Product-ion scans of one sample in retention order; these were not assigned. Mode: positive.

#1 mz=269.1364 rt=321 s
269.1357	100
205.1219	6
252.9739	4

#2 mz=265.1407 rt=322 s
265.1409	100
175.0015	20
243.0997	8
177.0907	6
201.1288	5
247.1315	5
123.0800	4
176.1068	4
250.7773	3
97.0648	3
206.8867	3
119.0848	3

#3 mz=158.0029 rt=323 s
125.0025	100
97.0076	39
106.9920	37
128.9507	8
146.9613	7
78.9972	7
135.9454	4
153.9560	4

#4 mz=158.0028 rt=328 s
125.0025	100
97.0077	40
106.9920	36
128.9507	8
146.9613	8
78.9972	7
135.9453	4
153.9559	4

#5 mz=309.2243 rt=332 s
286.9318	100
126.0525	76
251.2091	70
206.1512	62
184.1696	59
117.0908	34
258.9365	26
252.2120	23
185.1739	17
268.9198	11
207.1546	10
95.0855	6
292.1559	6
272.9097	6
280.8951	6
304.9404	6
97.9380	5
84.9599	5
121.0543	5

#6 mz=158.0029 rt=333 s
125.0025	100
97.0076	39
106.9920	35
128.9506	8
146.9613	8
78.9972	7
135.9453	4
153.9560	4
148.0184	3

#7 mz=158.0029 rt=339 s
125.0025	100
97.0076	40
106.9920	38
128.9507	8
78.9972	7
146.9613	7
135.9453	4
153.9560	4
148.0184	3

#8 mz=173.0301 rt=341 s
150.0142	100
122.0192	54
132.0036	17
99.0033	11
151.0180	4
173.0303	3

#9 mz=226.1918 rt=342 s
226.1917	100
90.9767	69
162.0075	27
184.9695	23
84.9599	18
158.9643	7
100.1122	7
163.0029	5
181.1223	5
143.9969	5
161.9699	5
180.0177	4
117.9795	2
209.1655	2
174.9847	2
207.9854	2
102.9703	2

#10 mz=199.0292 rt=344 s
125.0025	100
158.0029	43
106.9919	39
128.9507	30
176.0134	29
146.9613	27
97.0076	15
158.9613	12
135.9453	11
153.9558	9
88.9685	5
176.9810	5
125.9609	4
78.9972	3

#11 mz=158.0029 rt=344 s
125.0026	100
97.0077	40
106.9920	36
128.9507	8
146.9614	7
78.9972	7
135.9454	4
153.9560	4

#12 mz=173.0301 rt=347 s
150.0142	100
122.0192	54
132.0035	16
99.0033	11
151.0182	5

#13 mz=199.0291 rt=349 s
125.0025	100
158.0029	45
106.9919	37
128.9507	32
176.0134	30
146.9613	26
97.0076	14
158.9614	12
135.9453	12
153.9558	10
88.9685	5
176.9712	4
176.9817	4
125.9612	3
78.9972	3

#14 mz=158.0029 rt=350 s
125.0025	100
97.0076	39
106.9919	37
128.9506	8
78.9972	8
146.9612	7
135.9453	4
153.9558	4

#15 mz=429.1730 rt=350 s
429.1741	100
213.0732	27
239.0889	13
217.1070	8
155.0708	6
349.1276	2
395.1717	2
257.8965	2
164.8149	2
262.2295	2
139.0647	2

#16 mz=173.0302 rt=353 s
150.0142	100
122.0192	58
132.0035	18
99.0032	10
151.0181	5
173.0301	3

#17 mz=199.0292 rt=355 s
125.0025	100
158.0029	43
106.9919	40
128.9506	33
176.0133	32
146.9612	27
97.0076	15
135.9453	12
158.9612	11
153.9558	9
88.9685	5
78.9972	4
176.9816	4
125.9609	4
176.9712	4

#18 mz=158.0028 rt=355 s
125.0025	100
97.0076	39
106.9919	37
128.9506	8
146.9613	7
78.9972	6
135.9453	4
153.9558	3

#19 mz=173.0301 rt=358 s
150.0143	100
122.0193	61
132.0036	18
99.0033	12
151.0178	4
173.0300	3

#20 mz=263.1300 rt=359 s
173.0058	100
241.1051	86
175.0010	11
222.9612	8
154.9951	8
246.1113	8
187.0753	7
113.0603	6
174.9854	6
175.1117	6
223.0944	6
109.8597	5

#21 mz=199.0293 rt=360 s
125.0025	100
158.0030	44
106.9920	40
128.9507	32
176.0134	30
146.9613	27
97.0076	17
135.9453	12
158.9615	11
153.9559	9
88.9685	5
125.9609	4
78.9971	4
176.9815	3
176.9710	3

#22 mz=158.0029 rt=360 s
125.0025	100
97.0077	40
106.9920	37
128.9507	8
78.9972	7
146.9614	7
135.9454	4
153.9561	4
148.0184	3

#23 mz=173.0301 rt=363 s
150.0142	100
122.0192	56
132.0035	18
99.0032	12
151.0180	4
173.0299	3

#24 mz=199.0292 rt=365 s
125.0026	100
158.0030	43
106.9920	39
128.9507	32
176.0135	28
146.9614	27
97.0076	16
135.9454	12
158.9614	12
153.9560	9
88.9685	5
125.9611	4
176.9816	4
176.9711	4
78.9972	3
148.0186	3

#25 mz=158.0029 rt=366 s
125.0025	100
97.0076	40
106.9919	36
128.9507	8
146.9613	7
78.9972	7
153.9559	4
135.9453	4
148.0184	3

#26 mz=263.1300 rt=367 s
173.0057	100
241.1050	100
154.9958	8
90.9766	7
203.1058	7
222.9613	7
223.0945	6
206.1608	5
260.1729	5
184.9610	5
157.1022	5
187.0743	5
75.0686	5
81.0703	5

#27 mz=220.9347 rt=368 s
174.9850	100
90.9767	55
198.0009	45
178.1228	26
119.0492	25
163.0388	21
135.0437	7
91.0542	7
175.9849	6
156.9744	6
179.9904	5
163.0759	4

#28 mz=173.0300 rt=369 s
150.0142	100
122.0193	61
132.0036	18
99.0033	12
151.0179	5

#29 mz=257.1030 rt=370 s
257.1031	100
234.9513	41
140.0686	14
216.0769	11
239.0927	3
105.0704	2
140.0780	2
117.1332	2
124.1664	2

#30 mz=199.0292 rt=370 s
125.0025	100
158.0029	43
106.9919	40
128.9507	30
176.0134	29
146.9613	26
97.0076	17
135.9453	12
158.9614	10
153.9559	9
88.9685	5
78.9972	4
176.9813	4
125.9610	4
148.0184	4

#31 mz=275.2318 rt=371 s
210.9507	100
168.9907	78
234.9517	72
172.1335	63
228.9618	57
253.0845	54
184.9854	43
173.1173	27
84.9600	14
109.1010	11
246.9445	9
175.0016	7
230.1195	7
166.9953	7
182.9908	7
119.9047	6
102.9702	6
211.9280	6
174.0392	5
173.1346	5
95.0854	5
82.1184	5

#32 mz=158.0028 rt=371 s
125.0026	100
97.0077	41
106.9920	35
128.9507	7
146.9614	7
78.9972	7
153.9560	4
135.9454	4
148.0185	3

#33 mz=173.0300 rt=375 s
150.0143	100
122.0192	60
132.0036	17
99.0032	12
151.0179	3

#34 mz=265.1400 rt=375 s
87.0442	100
175.0016	56
243.1006	37
191.0703	28
265.1423	22
247.1324	19
193.0117	14
229.1223	9
187.1125	6
242.1070	6
182.0223	6
209.0820	5
135.0805	4
145.1019	4
192.0719	4
126.1421	4
106.8443	4
88.8651	3
107.9066	3
136.0184	3

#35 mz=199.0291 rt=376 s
125.0025	100
158.0030	43
106.9920	41
128.9507	30
176.0134	30
146.9613	26
97.0076	15
135.9453	12
158.9614	11
153.9560	10
88.9685	5
176.9715	4
125.9611	4

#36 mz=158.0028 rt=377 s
125.0025	100
97.0076	41
106.9920	37
128.9507	7
78.9972	7
146.9613	7
135.9454	4
153.9559	4
148.0185	3

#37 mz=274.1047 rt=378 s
210.9506	100
182.9900	93
166.9950	90
251.0885	74
228.9614	48
232.9281	37
84.9599	35
173.0062	22
250.9390	20
246.9441	20
172.1334	19
252.0910	18
168.9743	8
173.1176	8
167.9960	6
204.9338	5
230.1742	5
274.1073	4
159.8459	4

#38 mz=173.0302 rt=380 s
150.0143	100
122.0193	58
132.0036	17
99.0033	12
151.0179	4

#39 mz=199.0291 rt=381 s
125.0025	100
158.0030	45
106.9919	39
128.9507	31
176.0134	30
146.9614	26
97.0076	16
158.9614	11
135.9454	11
153.9560	9
88.9684	5
125.9610	5
176.9714	4
78.9971	4

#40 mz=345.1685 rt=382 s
345.1669	100
273.1460	35
332.1795	4
300.1423	4
80.9479	3

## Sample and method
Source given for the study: environmental samples
Acquired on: Q Exactive
Preparation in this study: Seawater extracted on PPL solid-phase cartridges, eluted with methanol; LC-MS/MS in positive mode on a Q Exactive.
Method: positive mode
Extract: PPL solid-phase extraction
Material: seawater dissolved organic matter
Study: Marine DOM Hawaii K-Bay Survey
